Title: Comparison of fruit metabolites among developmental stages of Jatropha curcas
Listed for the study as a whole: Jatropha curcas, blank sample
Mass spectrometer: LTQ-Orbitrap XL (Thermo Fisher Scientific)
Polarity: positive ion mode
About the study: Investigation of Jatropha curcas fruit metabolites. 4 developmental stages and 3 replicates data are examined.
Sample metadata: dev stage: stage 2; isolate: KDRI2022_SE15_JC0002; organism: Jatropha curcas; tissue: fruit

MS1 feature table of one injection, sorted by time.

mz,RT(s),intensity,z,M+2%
446.435,295,7.1e4,-,-
287.960,295,6.9e4,-,-
556.897,295,6.5e4,-,-
539.933,295,6.4e4,-,-
189.097,297,6.5e5,1,14
261.031,297,4.5e5,1,29
303.078,297,4.5e5,1,27
132.998,297,4.0e5,-,-
245.018,297,3.9e5,1,-
270.946,297,3.8e5,1,18
202.971,297,3.3e5,-,-
218.984,297,3.2e5,-,-
216.072,297,2.4e5,-,-
287.045,297,1.8e5,-,-
582.895,297,1.8e5,-,-
583.895,297,1.6e5,-,-
532.420,297,1.5e5,2,-
366.965,297,1.4e5,2,-
547.916,297,1.3e5,-,-
296.943,297,1.1e5,-,-
368.464,297,1.1e5,2,-
219.985,297,1.1e5,-,-
357.001,297,1.1e5,-,-
220.981,297,9.7e4,-,-
641.883,297,9.6e4,-,-
126.040,297,8.7e4,-,-
537.936,297,8.6e4,-,-
640.881,297,8.2e4,-,-
476.428,297,7.6e4,-,-
225.981,297,7.0e4,-,-
240.953,297,7.0e4,-,-
638.885,297,6.7e4,-,-
188.731,297,6.5e4,-,-
577.416,297,6.5e4,-,-
639.885,297,6.3e4,-,-
157.015,298,4.8e5,-,-
410.924,298,3.4e5,1,49
130.041,298,3.3e5,-,-
201.974,298,2.9e5,-,-
123.041,298,2.2e5,-,-
223.993,298,1.9e5,-,-
427.950,298,1.6e5,-,-
223.986,298,1.3e5,-,-
490.944,298,1.1e5,-,-
253.485,298,1.1e5,-,-
531.921,298,9.4e4,-,-
461.931,298,9.2e4,-,-
402.937,298,9.0e4,-,-
582.583,298,8.6e4,-,-
380.963,298,8.3e4,-,-
120.013,298,8.1e4,-,-
610.890,298,7.9e4,-,-
474.430,298,7.9e4,-,-
102.055,298,7.3e4,-,-
525.905,298,6.6e4,-,-
517.423,298,6.2e4,2,-
140.962,300,5.8e5,-,-
254.942,300,5.0e5,1,-
181.989,300,4.3e5,-,-
105.003,300,4.2e5,-,-
268.014,300,4.1e5,-,-
125.986,300,3.7e5,-,-
295.969,300,3.4e5,-,-
228.108,300,2.7e5,1,-
119.014,300,2.4e5,-,-
269.011,300,2.3e5,-,-
112.068,300,2.2e5,-,-
286.959,300,2.0e5,-,-
474.930,300,2.0e5,2,-
239.967,300,1.9e5,-,-
546.417,300,1.8e5,-,-
432.936,300,1.7e5,1,-
182.955,300,1.6e5,-,-
367.964,300,1.5e5,-,-
533.918,300,1.3e5,-,-
338.967,300,1.3e5,-,-
267.929,300,1.3e5,-,-
167.067,300,1.3e5,-,-
111.007,300,1.2e5,-,-
131.022,300,1.2e5,-,-
102.034,300,1.1e5,-,-
195.621,300,1.1e5,-,-
128.017,300,1.0e5,-,-
223.995,300,9.8e4,-,-
545.418,300,8.8e4,-,-
531.420,300,8.8e4,-,-
266.982,300,8.6e4,-,-
396.961,300,8.5e4,-,-
315.000,300,8.2e4,-,-
621.244,300,8.0e4,-,-
281.978,300,8.0e4,-,-
140.028,300,8.0e4,-,-
182.958,300,7.9e4,-,-
111.061,300,7.9e4,-,-
419.937,300,7.6e4,-,-
526.901,300,7.4e4,-,-
382.462,300,6.8e4,-,-
340.968,300,6.7e4,-,-
268.021,300,6.6e4,-,-
188.736,300,6.5e4,-,-
577.431,300,6.4e4,-,-
130.522,301,4.6e5,-,-
263.933,301,3.9e5,1,62
149.953,301,3.7e5,-,-
190.980,301,3.0e5,-,-
304.960,301,2.5e5,-,-
151.950,301,1.8e5,-,-
167.013,301,1.8e5,-,-
122.532,301,1.7e5,-,-
475.929,301,1.5e5,-,-
306.957,301,1.5e5,-,-
192.977,301,1.5e5,-,-
153.949,301,1.2e5,-,-
194.975,301,1.1e5,-,-
308.956,301,9.6e4,-,-
272.953,301,6.6e4,-,-
255.939,303,9.3e4,-,-
248.157,304,7.4e4,-,-
158.003,306,5.2e5,1,-
215.994,306,1.7e5,-,-
234.145,306,9.2e4,-,-
117.576,306,8.9e4,-,-
152.039,307,6.1e5,-,-
547.936,307,5.7e5,3,-
147.113,307,5.0e5,-,-
562.337,307,3.4e5,-,-
234.001,307,2.6e5,-,-
411.454,307,2.5e5,-,-
141.959,307,2.1e5,-,-
411.705,307,1.3e5,2,-
253.135,307,1.1e5,-,-
146.087,307,6.4e4,-,-
182.985,309,1.7e5,-,-
109.579,309,1.7e5,-,-
124.584,309,1.3e5,-,-
134.987,309,8.6e4,-,-
201.008,309,7.8e4,-,-
248.161,309,6.5e4,-,-
130.086,311,5.3e5,1,-
177.034,311,1.8e5,-,-
403.999,311,1.8e5,-,-
218.150,311,1.5e5,-,-
818.413,311,1.4e5,2,-
153.095,311,1.2e5,-,-
202.503,311,1.0e5,-,-
218.060,311,7.8e4,-,-
540.612,313,2.3e5,3,-
116.071,313,1.4e5,-,-
1118.724,313,1.2e5,1,24
115.087,313,1.1e5,-,-
129.576,313,1.1e5,-,-
130.008,313,8.3e4,-,-
166.600,313,7.9e4,-,-
551.352,313,6.9e4,2,-
237.187,313,6.4e4,-,-
380.032,314,5.6e5,1,11
341.003,314,5.0e5,1,-
283.263,314,4.8e5,1,-
171.149,314,3.9e5,1,-
1101.696,314,2.8e5,1,27
391.284,314,2.3e5,1,-
195.088,314,1.8e5,-,-
222.028,314,1.7e5,-,-
221.024,314,1.4e5,-,-
163.133,314,1.3e5,-,-
154.013,314,1.1e5,2,-
145.068,314,1.1e5,-,-
204.995,314,9.2e4,-,-
487.109,314,8.9e4,-,-
161.971,314,8.7e4,-,-
308.000,314,8.3e4,-,-
328.321,314,8.2e4,-,-
131.052,314,7.8e4,-,-
300.290,314,7.6e4,-,-
309.166,314,7.0e4,-,-
144.982,314,6.5e4,-,-
116.053,314,6.4e4,-,-
625.276,314,6.2e4,-,-
133.500,314,6.2e4,-,-
103.112,316,5.8e5,1,-
201.993,316,2.6e5,-,-
255.232,316,2.4e5,1,-
236.165,316,1.5e5,-,-
267.268,316,1.0e5,1,-
241.216,316,1.0e5,-,-
281.247,316,1.0e5,-,-
166.036,316,9.7e4,-,-
134.063,316,9.4e4,-,-
878.377,316,9.2e4,-,-
209.965,316,7.8e4,-,-
309.998,316,7.3e4,-,-
269.247,316,6.7e4,-,-
150.058,316,6.3e4,-,-
122.924,318,4.2e5,-,-
158.913,318,3.6e5,-,-
378.959,318,3.3e5,-,-
283.036,318,3.2e5,-,-
312.808,318,2.1e5,-,-
245.932,318,1.1e5,-,-
176.885,320,4.3e5,-,-
